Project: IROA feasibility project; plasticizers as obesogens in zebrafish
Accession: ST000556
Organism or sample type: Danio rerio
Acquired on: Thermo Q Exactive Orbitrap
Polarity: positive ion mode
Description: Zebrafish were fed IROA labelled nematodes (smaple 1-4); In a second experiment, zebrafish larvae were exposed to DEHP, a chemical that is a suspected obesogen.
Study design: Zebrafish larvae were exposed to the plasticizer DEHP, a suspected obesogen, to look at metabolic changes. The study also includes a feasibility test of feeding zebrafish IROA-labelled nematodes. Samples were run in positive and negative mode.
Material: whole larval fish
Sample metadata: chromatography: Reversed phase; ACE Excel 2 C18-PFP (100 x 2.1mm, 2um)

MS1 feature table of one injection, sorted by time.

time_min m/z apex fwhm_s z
0.04 91.029 5.3e4 2 -
0.06 125.082 1.3e5 1 -
0.06 137.057 2.4e5 1 -
0.06 155.974 2.4e5 1 -
0.06 121.966 1.9e5 1 -
0.06 151.073 1.7e5 1 -
0.06 199.998 1.1e5 1 -
0.06 85.051 1.1e5 1 -
0.06 120.513 9.0e4 1 -
0.06 84.056 4.5e4 2 -
0.06 197.000 2.1e5 1 -
0.06 165.113 1.1e5 1 -
0.06 209.946 7.5e4 1 -
0.06 155.985 4.2e4 2 -
0.06 143.081 1.9e5 1 -
0.06 125.071 1.3e5 1 -
0.06 160.964 1.2e5 2 -
0.06 105.021 6.4e4 1 -
0.07 185.982 2.9e5 1 -
0.07 131.929 2.8e5 1 -
0.07 132.531 2.6e5 1 -
0.07 113.518 2.6e5 1 -
0.07 168.988 2.2e5 1 -
0.07 329.917 1.9e5 1 -
0.07 213.982 1.5e5 1 -
0.07 119.523 1.4e5 1 -
0.07 226.012 1.4e5 1 -
0.07 116.107 1.2e5 1 -
0.07 93.503 1.2e5 1 -
0.07 92.006 1.2e5 1 -
0.07 117.959 1.0e5 4 -
0.07 130.097 9.3e4 1 -
0.07 153.993 3.1e5 1 -
0.07 92.503 3.1e5 1 -
0.07 193.929 3.0e5 1 -
0.07 145.971 3.0e5 1 -
0.07 300.920 3.0e5 1 -
0.07 152.995 2.9e5 1 -
0.07 79.996 2.9e5 1 -
0.07 119.025 2.8e5 1 -
0.07 102.532 2.8e5 1 -
0.07 114.964 2.6e5 1 -
0.07 127.961 2.6e5 1 -
0.07 142.991 2.5e5 1 -
0.07 157.973 2.2e5 1 -
0.07 188.978 2.2e5 1 1
0.07 138.980 2.1e5 1 -
0.07 234.956 1.9e5 1 -
0.07 201.991 1.9e5 1 -
0.07 163.491 1.9e5 1 -
0.07 70.991 1.8e5 1 -
0.07 136.468 1.6e5 1 -
0.07 108.015 1.3e5 1 -
0.07 72.081 1.2e5 1 -
0.07 88.004 1.2e5 2 -
0.07 312.943 8.8e4 1 -
0.07 196.016 7.5e4 1 -
0.07 116.529 7.3e4 1 -
0.07 96.972 6.1e4 1 -
0.07 277.859 4.6e4 1 -
0.07 176.952 3.8e4 2 -
0.07 147.970 3.0e5 1 -
0.07 130.522 2.9e5 1 -
0.07 149.988 1.5e5 1 -
0.07 138.495 1.4e5 1 -
0.07 230.889 6.6e4 1 -
0.07 103.032 6.3e4 1 -
0.08 156.966 1.5e5 12 -
0.08 169.998 1.1e5 4 -
0.08 85.076 9.4e4 2 -
0.08 129.066 9.1e4 5 -
0.08 116.524 6.5e4 2 -
0.08 117.934 5.0e4 10 -
0.08 86.060 4.6e4 20 -
0.08 149.956 4.1e4 2 -
0.08 126.972 1.4e5 3 -
0.08 167.998 1.4e5 2 -
0.08 134.045 1.1e5 30 -
0.08 75.055 9.9e4 9 -
0.08 128.950 7.9e4 14 -
0.08 226.974 7.8e4 1 -
0.08 178.991 4.9e4 2 -
0.09 195.993 1.4e5 4 -
0.09 184.485 3.7e4 8 -
0.10 115.050 7.8e4 15 -
0.10 84.045 5.1e4 19 -
0.10 218.984 4.1e4 5 -
0.11 143.040 1.9e5 7 -
0.11 93.021 8.2e4 6 -
0.11 78.999 6.6e4 3 -
0.11 190.993 4.6e4 13 -
0.11 112.050 3.8e4 15 -
0.12 101.034 8.5e4 20 -
0.12 79.006 5.5e4 7 -
0.12 104.045 4.1e4 30 -
0.12 99.055 1.2e5 158 -
0.15 172.977 8.1e4 25 -
0.15 163.965 4.3e4 30 -
0.16 186.956 1.8e5 29 -
0.16 86.035 8.3e4 15 -
